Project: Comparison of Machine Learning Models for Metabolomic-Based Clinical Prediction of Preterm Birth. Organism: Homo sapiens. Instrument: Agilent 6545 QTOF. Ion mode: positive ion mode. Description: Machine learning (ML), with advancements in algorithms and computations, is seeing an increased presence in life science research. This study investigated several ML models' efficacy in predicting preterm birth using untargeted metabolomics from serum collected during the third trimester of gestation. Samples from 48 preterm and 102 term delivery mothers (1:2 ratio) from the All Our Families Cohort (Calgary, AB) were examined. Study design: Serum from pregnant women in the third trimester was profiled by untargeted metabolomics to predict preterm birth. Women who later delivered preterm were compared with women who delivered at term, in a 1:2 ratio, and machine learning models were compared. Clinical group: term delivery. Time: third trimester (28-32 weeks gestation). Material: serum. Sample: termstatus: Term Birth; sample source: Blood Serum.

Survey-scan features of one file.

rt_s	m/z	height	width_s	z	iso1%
604	226.951	2.9e2	5	-	-
604	91.007	9.8e2	209	-	-
604	429.142	8.3e2	4	-	-
604	223.987	3.7e2	10	-	-
604	100.075	3.0e2	10	-	-
605	465.819	7.1e2	10	-	-
605	680.462	5.5e2	13	-	-
605	607.885	7.8e2	11	2	46
605	90.976	4.1e2	13	-	-
605	604.905	4.2e2	9	-	-
605	113.963	2.8e2	7	-	-
606	78.999	3.7e2	36	-	-
607	913.604	2.8e2	4	-	-
607	349.059	4.2e2	2	-	-
607	295.642	5.1e2	6	-	-
607	582.892	4.8e2	15	-	-
608	597.280	7.2e2	6	-	-
608	296.145	5.1e2	4	-	-
608	467.260	4.3e2	5	-	-
608	515.312	1.2e3	3	2	54
608	603.297	9.5e2	4	-	-
608	586.307	9.5e2	4	-	-
608	298.144	5.8e2	5	-	-
608	276.633	4.7e2	7	-	-
608	466.320	3.6e2	9	-	-
608	280.171	3.4e2	3	-	-
608	618.246	3.2e2	4	-	-
608	267.171	5.6e2	4	-	-
608	595.255	3.8e2	5	-	-
608	182.961	3.3e2	9	-	-
608	269.643	3.2e2	1	-	-
609	292.654	1.3e3	5	2	44
609	580.291	8.3e2	6	-	-
609	540.315	3.7e2	2	-	-
609	445.312	3.1e2	3	-	-
609	85.940	3.0e2	3	-	-
610	309.182	3.8e2	2	-	-
610	490.635	3.4e2	7	-	-
610	444.307	3.2e2	8	-	-
610	160.956	2.8e2	3	-	-
